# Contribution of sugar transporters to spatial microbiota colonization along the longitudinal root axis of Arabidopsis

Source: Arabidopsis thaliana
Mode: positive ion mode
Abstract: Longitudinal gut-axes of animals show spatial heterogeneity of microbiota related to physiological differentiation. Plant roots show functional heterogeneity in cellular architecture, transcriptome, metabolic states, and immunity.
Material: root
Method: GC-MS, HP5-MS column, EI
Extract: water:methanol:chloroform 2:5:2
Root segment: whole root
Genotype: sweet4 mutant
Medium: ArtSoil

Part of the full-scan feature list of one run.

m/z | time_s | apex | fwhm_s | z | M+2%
163.0 | 306 | 2.2e4 | 1 | - | -
176.1 | 307 | 8.6e4 | 1 | 1 | 10
146.1 | 307 | 6.2e4 | 2 | - | -
66.0 | 308 | 3.7e4 | 2 | - | -
192.0 | 308 | 1.8e4 | 1 | 1 | 8
94.6 | 308 | 1.4e4 | 1 | - | -
138.0 | 308 | 1.3e4 | 1 | - | -
171.1 | 308 | 4.6e5 | 1 | 1 | 8
151.0 | 308 | 2.2e5 | 1 | 1 | 8
258.0 | 308 | 4.6e4 | 1 | 1 | 10
204.1 | 308 | 4.4e4 | 1 | 1 | 11
186.1 | 308 | 3.0e4 | 1 | 1 | 8
155.0 | 308 | 1.9e4 | 2 | - | -
64.0 | 308 | 1.9e4 | 2 | - | -
162.0 | 308 | 1.3e4 | 1 | - | -
166.0 | 308 | 1.3e4 | 1 | 1 | 7
191.0 | 315 | 2.1e4 | 2 | 1 | 10
117.0 | 315 | 1.4e4 | 2 | - | -
140.0 | 319 | 2.3e4 | 1 | 1 | -
184.0 | 319 | 2.7e5 | 2 | 1 | 4
214.0 | 319 | 1.2e5 | 1 | 1 | 5
229.1 | 319 | 4.7e4 | 1 | 1 | 6
103.0 | 319 | 4.2e4 | 1 | - | -
143.0 | 319 | 3.6e4 | 2 | - | -
120.0 | 319 | 1.7e4 | 1 | 1 | -
200.1 | 321 | 3.0e5 | 1 | 1 | 4
75.0 | 321 | 8.5e4 | 2 | - | -
108.0 | 321 | 4.6e4 | 2 | - | -
89.0 | 321 | 4.2e4 | 1 | - | -
88.1 | 321 | 3.3e4 | 2 | - | -
80.0 | 321 | 2.6e4 | 2 | - | -
81.0 | 321 | 1.8e4 | 2 | - | -
119.0 | 321 | 1.4e4 | 2 | - | -
157.0 | 321 | 1.4e4 | 1 | - | -
191.1 | 322 | 3.6e4 | 2 | 1 | 12
103.0 | 322 | 2.6e4 | 2 | - | -
281.0 | 324 | 8.2e4 | 1 | 1 | 20
207.0 | 324 | 1.3e4 | 2 | 1 | 12
265.0 | 324 | 1.3e4 | 1 | 1 | 21
221.1 | 324 | 1.4e5 | 1 | 1 | 13
263.1 | 324 | 3.6e4 | 1 | 1 | -
133.0 | 324 | 1.5e4 | 3 | - | -
205.0 | 324 | 1.4e4 | 1 | 1 | -
71.1 | 330 | 2.4e4 | 1 | - | -
85.1 | 330 | 1.9e4 | 1 | - | -
113.0 | 334 | 1.9e4 | 2 | 1 | -
281.0 | 338 | 3.0e4 | 1 | 1 | 19
71.1 | 345 | 2.3e4 | 2 | - | -
102.1 | 350 | 6.2e4 | 3 | 1 | -
131.1 | 352 | 5.5e4 | 2 | - | -
152.0 | 356 | 2.3e5 | 1 | 1 | 4
166.1 | 356 | 3.3e4 | 2 | - | -
167.1 | 356 | 2.9e4 | 1 | 1 | 5
122.0 | 356 | 1.2e4 | 1 | 1 | 10
207.0 | 357 | 1.9e5 | 1 | 1 | 13
295.1 | 357 | 5.5e4 | 1 | 1 | 19
71.1 | 368 | 3.2e4 | 2 | - | -
85.1 | 368 | 2.3e4 | 2 | - | -
207.0 | 369 | 2.7e5 | 1 | 1 | 13
295.1 | 369 | 7.6e4 | 1 | 1 | 19
199.0 | 369 | 5.4e4 | 2 | 1 | 5
133.0 | 371 | 1.3e4 | 2 | - | -
117.1 | 371 | 1.3e5 | 2 | 1 | 6
190.1 | 371 | 3.6e4 | 1 | - | -
191.1 | 371 | 3.5e4 | 2 | 1 | -
219.1 | 371 | 1.4e4 | 2 | 1 | 13
173.1 | 377 | 1.7e4 | 1 | - | -
201.1 | 395 | 4.6e4 | 2 | 1 | 6
83.1 | 395 | 1.7e4 | 2 | - | -
105.0 | 397 | 2.7e4 | 2 | - | -
136.0 | 397 | 1.3e4 | 2 | 1 | -
71.1 | 397 | 1.5e4 | 2 | - | -
116.1 | 400 | 1.5e5 | 2 | 1 | -
103.0 | 400 | 1.7e4 | 2 | - | -
187.1 | 400 | 1.5e4 | 1 | 1 | 6
102.1 | 410 | 2.4e4 | 2 | - | -
83.1 | 411 | 3.5e4 | 1 | 1 | -
169.1 | 411 | 3.7e4 | 2 | 1 | -
154.1 | 411 | 3.4e4 | 2 | - | -
97.1 | 411 | 3.3e4 | 2 | 1 | 6
87.1 | 411 | 1.9e4 | 2 | - | -
126.0 | 411 | 1.5e4 | 2 | - | -
82.1 | 411 | 1.5e4 | 2 | - | -
139.1 | 411 | 1.4e4 | 2 | 1 | -
281.1 | 414 | 3.1e4 | 2 | 1 | 18
139.1 | 415 | 1.3e4 | 2 | - | -
83.1 | 415 | 3.5e4 | 2 | - | -
169.1 | 415 | 3.4e4 | 2 | 1 | -
154.1 | 415 | 3.2e4 | 2 | 1 | -
97.1 | 415 | 3.1e4 | 2 | 1 | -
87.1 | 415 | 1.7e4 | 2 | - | -
126.1 | 415 | 1.5e4 | 2 | - | -
82.1 | 415 | 1.4e4 | 2 | - | -
84.1 | 418 | 6.3e4 | 2 | 1 | -
142.1 | 418 | 1.6e4 | 2 | - | -
265.1 | 418 | 4.4e4 | 2 | 1 | 6
226.1 | 418 | 3.1e4 | 2 | 1 | 5
183.1 | 418 | 3.0e4 | 2 | - | -
211.1 | 418 | 1.5e4 | 2 | - | -
152.0 | 423 | 6.1e4 | 2 | 1 | 5
